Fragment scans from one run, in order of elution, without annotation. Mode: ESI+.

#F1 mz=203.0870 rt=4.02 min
productMz=103.0499 | intensity=125
productMz=115.0539 | intensity=495
productMz=116.0543 | intensity=112
productMz=117.0547 | intensity=405
productMz=123.0749 | intensity=127
productMz=130.0624 | intensity=1000
productMz=131.0664 | intensity=116
productMz=132.0752 | intensity=115
productMz=143.0708 | intensity=85
productMz=160.0733 | intensity=268

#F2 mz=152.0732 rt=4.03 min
productMz=91.0428 | intensity=253
productMz=99.1303 | intensity=80
productMz=106.0594 | intensity=480
productMz=107.0416 | intensity=313
productMz=108.0489 | intensity=220
productMz=110.0547 | intensity=240
productMz=111.0869 | intensity=1000
productMz=112.1255 | intensity=220
productMz=113.9587 | intensity=273
productMz=119.0624 | intensity=233

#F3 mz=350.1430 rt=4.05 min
productMz=134.0562 | intensity=92
productMz=148.1109 | intensity=90
productMz=160.0540 | intensity=94
productMz=269.1068 | intensity=82
productMz=305.0449 | intensity=88
productMz=310.9457 | intensity=110
productMz=332.1420 | intensity=101
productMz=347.2520 | intensity=86
productMz=348.2768 | intensity=96
productMz=350.1417 | intensity=1000

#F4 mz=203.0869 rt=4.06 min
productMz=103.0523 | intensity=101
productMz=115.0522 | intensity=636
productMz=116.0548 | intensity=117
productMz=117.0539 | intensity=377
productMz=123.0769 | intensity=136
productMz=130.0628 | intensity=1000
productMz=131.0664 | intensity=106
productMz=132.0794 | intensity=101
productMz=143.0695 | intensity=161
productMz=160.0737 | intensity=271

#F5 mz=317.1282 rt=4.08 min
productMz=103.0503 | intensity=157
productMz=107.0611 | intensity=99
productMz=115.0548 | intensity=104
productMz=117.0540 | intensity=123
productMz=130.0617 | intensity=1000
productMz=131.0725 | intensity=159
productMz=158.0535 | intensity=218
productMz=159.0760 | intensity=149
productMz=160.0690 | intensity=160
productMz=300.1498 | intensity=124

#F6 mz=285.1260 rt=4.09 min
productMz=95.0558 | intensity=95
productMz=103.0457 | intensity=239
productMz=110.0659 | intensity=470
productMz=120.0780 | intensity=224
productMz=123.0831 | intensity=121
productMz=124.0784 | intensity=101
productMz=130.0843 | intensity=153
productMz=144.9438 | intensity=108
productMz=268.0717 | intensity=153
productMz=285.1289 | intensity=1000

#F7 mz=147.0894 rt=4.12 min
productMz=98.9713 | intensity=369
productMz=103.0475 | intensity=261
productMz=104.0519 | intensity=1000
productMz=105.0386 | intensity=324
productMz=106.0596 | intensity=487
productMz=118.0587 | intensity=432
productMz=120.0417 | intensity=414
productMz=131.0579 | intensity=703
productMz=133.0611 | intensity=577
productMz=147.0926 | intensity=306

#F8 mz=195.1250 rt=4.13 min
productMz=94.0593 | intensity=519
productMz=97.0069 | intensity=433
productMz=105.0582 | intensity=683
productMz=111.0098 | intensity=442
productMz=118.0567 | intensity=683
productMz=124.0684 | intensity=1000
productMz=126.0517 | intensity=414
productMz=133.0784 | intensity=827
productMz=135.0889 | intensity=452
productMz=176.0180 | intensity=423

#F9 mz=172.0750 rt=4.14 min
productMz=89.0338 | intensity=149
productMz=103.0526 | intensity=354
productMz=104.0503 | intensity=162
productMz=109.0455 | intensity=128
productMz=115.0516 | intensity=223
productMz=116.0647 | intensity=173
productMz=126.0490 | intensity=157
productMz=130.0615 | intensity=1000
productMz=134.0535 | intensity=125
productMz=158.0585 | intensity=146

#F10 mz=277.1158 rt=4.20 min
productMz=91.0494 | intensity=234
productMz=96.0737 | intensity=207
productMz=103.0519 | intensity=287
productMz=104.0447 | intensity=203
productMz=107.0466 | intensity=1000
productMz=114.0719 | intensity=207
productMz=121.0680 | intensity=238
productMz=136.0831 | intensity=199
productMz=137.0863 | intensity=199
productMz=275.1468 | intensity=414

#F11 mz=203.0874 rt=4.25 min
productMz=103.0496 | intensity=102
productMz=115.0523 | intensity=446
productMz=116.0549 | intensity=91
productMz=117.0549 | intensity=322
productMz=123.0770 | intensity=624
productMz=130.0629 | intensity=1000
productMz=131.0671 | intensity=103
productMz=132.0793 | intensity=118
productMz=143.0714 | intensity=120
productMz=160.0749 | intensity=280

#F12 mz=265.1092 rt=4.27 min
productMz=103.0493 | intensity=166
productMz=106.0545 | intensity=89
productMz=108.0409 | intensity=91
productMz=110.0632 | intensity=89
productMz=113.0254 | intensity=136
productMz=122.0668 | intensity=1000
productMz=123.0707 | intensity=129
productMz=143.0742 | intensity=184
productMz=145.0714 | intensity=86
productMz=265.1063 | intensity=352

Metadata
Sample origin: Bacteria (unidentified marine isolate)
MS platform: micrOTOF-Q II
This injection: material: bacterial culture extract; extract: ethyl acetate; insecticidal activity class: C; medium: A1 liquid medium; method: C18 reverse phase, ESI positive, micrOTOF-Q II
Dataset: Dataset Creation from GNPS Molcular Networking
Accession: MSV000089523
